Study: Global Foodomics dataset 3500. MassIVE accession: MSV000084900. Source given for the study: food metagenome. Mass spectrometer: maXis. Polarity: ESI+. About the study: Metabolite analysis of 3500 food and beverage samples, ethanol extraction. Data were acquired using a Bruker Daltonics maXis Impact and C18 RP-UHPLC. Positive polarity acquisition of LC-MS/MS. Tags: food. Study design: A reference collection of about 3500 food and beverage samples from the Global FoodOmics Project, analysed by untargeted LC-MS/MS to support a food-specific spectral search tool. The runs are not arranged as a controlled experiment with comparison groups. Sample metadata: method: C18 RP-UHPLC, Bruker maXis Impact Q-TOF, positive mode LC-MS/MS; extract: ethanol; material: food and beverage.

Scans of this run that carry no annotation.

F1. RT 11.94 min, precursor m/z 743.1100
263.237 | 2; 306.280 | 3; 599.503 | 22; 600.505 | 11; 615.501 | 4; 686.803 | 83; 687.040 | 2; 687.136 | 100; 687.473 | 63; 687.807 | 24; 688.141 | 11; 688.470 | 3

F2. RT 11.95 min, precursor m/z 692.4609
117.092 | 28; 307.106 | 20; 365.147 | 18; 389.256 | 15; 447.292 | 26; 505.333 | 27; 563.380 | 29; 597.488 | 16; 621.422 | 44; 679.465 | 47; 688.482 | 28; 688.809 | 100; 689.144 | 48; 692.465 | 56

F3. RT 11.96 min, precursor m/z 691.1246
686.804 | 2; 687.138 | 13; 687.472 | 100; 687.806 | 90; 688.141 | 45; 688.475 | 13; 688.809 | 4

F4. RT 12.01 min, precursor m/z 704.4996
389.255 | 67; 409.267 | 81; 438.291 | 96; 447.292 | 60; 467.308 | 100; 467.812 | 73; 496.333 | 76; 505.336 | 88; 525.355 | 55; 621.417 | 74; 641.513 | 96; 679.462 | 92; 686.802 | 78; 687.139 | 79

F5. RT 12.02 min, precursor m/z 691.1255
686.804 | 2; 687.137 | 14; 687.471 | 100; 687.806 | 81; 688.141 | 38; 688.475 | 10; 688.808 | 3

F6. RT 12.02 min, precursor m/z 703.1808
117.091 | 49; 380.248 | 75; 389.252 | 70; 409.267 | 100; 438.291 | 76; 438.793 | 56; 447.294 | 78; 467.310 | 100; 467.813 | 54; 496.329 | 67; 505.336 | 73; 563.380 | 65; 621.420 | 61; 679.462 | 64

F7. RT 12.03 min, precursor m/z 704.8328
380.247 | 56; 389.252 | 60; 409.268 | 79; 438.289 | 100; 438.790 | 52; 447.294 | 71; 467.310 | 89; 496.332 | 57; 505.336 | 88; 554.375 | 50; 563.378 | 58; 621.415 | 57; 641.514 | 72; 679.463 | 61

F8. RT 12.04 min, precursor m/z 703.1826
117.091 | 52; 380.245 | 54; 389.250 | 54; 409.266 | 89; 409.767 | 47; 438.291 | 79; 438.792 | 50; 447.294 | 79; 467.309 | 100; 496.331 | 70; 505.336 | 72; 563.378 | 71; 621.420 | 83; 679.461 | 80

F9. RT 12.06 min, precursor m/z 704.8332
380.250 | 48; 389.252 | 50; 409.270 | 70; 409.768 | 44; 438.289 | 100; 447.293 | 85; 467.310 | 79; 467.809 | 44; 496.331 | 61; 505.336 | 66; 525.353 | 54; 563.379 | 57; 621.418 | 56; 679.461 | 71

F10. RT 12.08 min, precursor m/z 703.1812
380.246 | 61; 389.252 | 59; 409.267 | 90; 438.288 | 100; 438.790 | 48; 447.294 | 80; 467.309 | 97; 467.812 | 49; 496.331 | 80; 505.337 | 78; 525.350 | 64; 563.379 | 60; 621.420 | 61; 679.460 | 67

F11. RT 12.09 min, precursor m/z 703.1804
380.247 | 77; 389.252 | 60; 409.269 | 92; 409.770 | 53; 438.289 | 99; 438.791 | 54; 447.294 | 92; 467.310 | 100; 496.331 | 81; 505.336 | 83; 525.352 | 69; 563.378 | 66; 621.418 | 65; 679.461 | 82

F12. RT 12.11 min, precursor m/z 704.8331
380.246 | 68; 389.253 | 64; 409.268 | 84; 438.289 | 93; 438.791 | 52; 447.294 | 77; 467.310 | 100; 467.812 | 47; 496.331 | 75; 505.336 | 69; 525.352 | 61; 563.377 | 67; 621.421 | 75; 679.462 | 79

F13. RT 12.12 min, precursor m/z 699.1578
117.091 | 58; 186.124 | 47; 380.246 | 64; 389.253 | 60; 409.268 | 95; 438.288 | 98; 447.293 | 84; 467.311 | 100; 496.330 | 83; 505.335 | 66; 525.352 | 60; 563.378 | 65; 621.422 | 51; 679.463 | 59

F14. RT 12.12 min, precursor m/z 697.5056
117.092 | 53; 351.225 | 43; 380.246 | 61; 389.254 | 67; 409.268 | 87; 438.289 | 100; 438.791 | 54; 447.295 | 85; 467.309 | 91; 467.810 | 48; 496.331 | 72; 505.337 | 63; 525.352 | 63; 563.379 | 55

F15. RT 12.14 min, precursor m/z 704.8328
380.247 | 57; 389.252 | 67; 409.268 | 84; 438.289 | 100; 447.294 | 87; 467.310 | 96; 467.812 | 54; 496.331 | 77; 496.833 | 49; 505.336 | 71; 525.352 | 65; 563.378 | 60; 621.421 | 76; 679.462 | 88

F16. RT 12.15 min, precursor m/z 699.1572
117.091 | 55; 175.134 | 49; 380.246 | 69; 389.253 | 70; 409.268 | 96; 438.289 | 87; 447.294 | 93; 467.311 | 100; 496.329 | 68; 505.335 | 75; 525.353 | 55; 563.379 | 57; 621.420 | 56; 679.462 | 63

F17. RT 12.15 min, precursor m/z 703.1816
380.247 | 62; 389.252 | 61; 409.267 | 82; 438.289 | 100; 438.791 | 44; 447.293 | 85; 467.310 | 94; 467.811 | 48; 496.330 | 81; 505.337 | 65; 525.352 | 58; 563.378 | 61; 621.421 | 64; 679.463 | 80

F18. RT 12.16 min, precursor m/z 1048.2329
117.091 | 3; 157.123 | 3; 175.133 | 3; 307.267 | 4; 447.297 | 3; 505.337 | 3; 621.418 | 3; 679.464 | 4; 737.503 | 4; 795.545 | 5; 853.594 | 4; 911.634 | 3; 1045.759 | 4; 1048.232 | 100

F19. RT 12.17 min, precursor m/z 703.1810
380.248 | 63; 389.252 | 58; 409.268 | 86; 438.289 | 100; 438.791 | 50; 447.295 | 78; 467.310 | 94; 496.332 | 87; 505.336 | 65; 525.352 | 59; 554.373 | 50; 563.379 | 59; 621.420 | 67; 679.462 | 85

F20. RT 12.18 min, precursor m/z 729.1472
706.150 | 83; 706.484 | 100; 706.819 | 59; 707.154 | 34; 707.484 | 11; 707.821 | 4; 725.498 | 3; 725.838 | 2; 726.166 | 4

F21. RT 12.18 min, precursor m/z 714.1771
117.091 | 40; 175.136 | 19; 447.295 | 25; 505.335 | 23; 563.381 | 22; 597.490 | 37; 598.492 | 22; 619.474 | 21; 621.416 | 41; 679.463 | 28; 711.477 | 82; 711.809 | 100; 712.147 | 63; 712.477 | 46

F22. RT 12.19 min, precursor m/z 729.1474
706.149 | 90; 706.485 | 100; 706.819 | 79; 707.152 | 41; 707.491 | 13; 707.821 | 4; 725.500 | 4; 725.826 | 6; 726.165 | 5; 726.492 | 3

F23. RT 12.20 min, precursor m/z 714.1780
117.090 | 22; 447.296 | 29; 448.299 | 14; 505.337 | 19; 563.378 | 28; 597.491 | 31; 619.474 | 30; 620.473 | 14; 622.421 | 14; 679.457 | 26; 711.469 | 82; 711.810 | 100; 712.142 | 84; 712.476 | 39

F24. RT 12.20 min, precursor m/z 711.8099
117.093 | 16; 174.076 | 20; 447.292 | 20; 505.337 | 20; 563.377 | 18; 621.419 | 25; 641.511 | 16; 679.451 | 25; 707.150 | 17; 707.487 | 20; 707.815 | 34; 708.155 | 100; 708.488 | 52; 711.810 | 75

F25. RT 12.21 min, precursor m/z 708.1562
706.150 | 83; 706.485 | 100

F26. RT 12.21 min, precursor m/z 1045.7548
117.092 | 71; 157.123 | 49; 175.134 | 57; 233.174 | 48; 447.292 | 57; 563.378 | 53; 621.421 | 75; 679.462 | 79; 737.502 | 100; 795.546 | 77; 853.591 | 53; 854.593 | 48; 911.628 | 56; 1045.750 | 73

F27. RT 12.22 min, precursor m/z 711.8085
117.093 | 22; 389.258 | 17; 447.296 | 18; 505.338 | 24; 563.378 | 16; 597.483 | 13; 621.421 | 31; 679.468 | 26; 707.486 | 18; 707.817 | 26; 708.154 | 100; 708.490 | 45; 709.485 | 16; 711.807 | 80

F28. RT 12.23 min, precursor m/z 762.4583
120.965 | 3; 164.008 | 7; 457.231 | 3; 621.486 | 4; 706.149 | 88; 706.484 | 100; 706.818 | 68; 707.152 | 32; 707.488 | 13; 707.821 | 5; 719.466 | 2

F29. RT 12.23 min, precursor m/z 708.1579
706.150 | 85; 706.484 | 100

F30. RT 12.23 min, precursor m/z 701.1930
380.247 | 64; 389.253 | 57; 409.268 | 91; 438.289 | 100; 438.790 | 45; 447.295 | 71; 467.310 | 96; 496.330 | 84; 505.336 | 57; 525.352 | 60; 554.373 | 47; 563.378 | 48; 621.420 | 48; 679.461 | 65
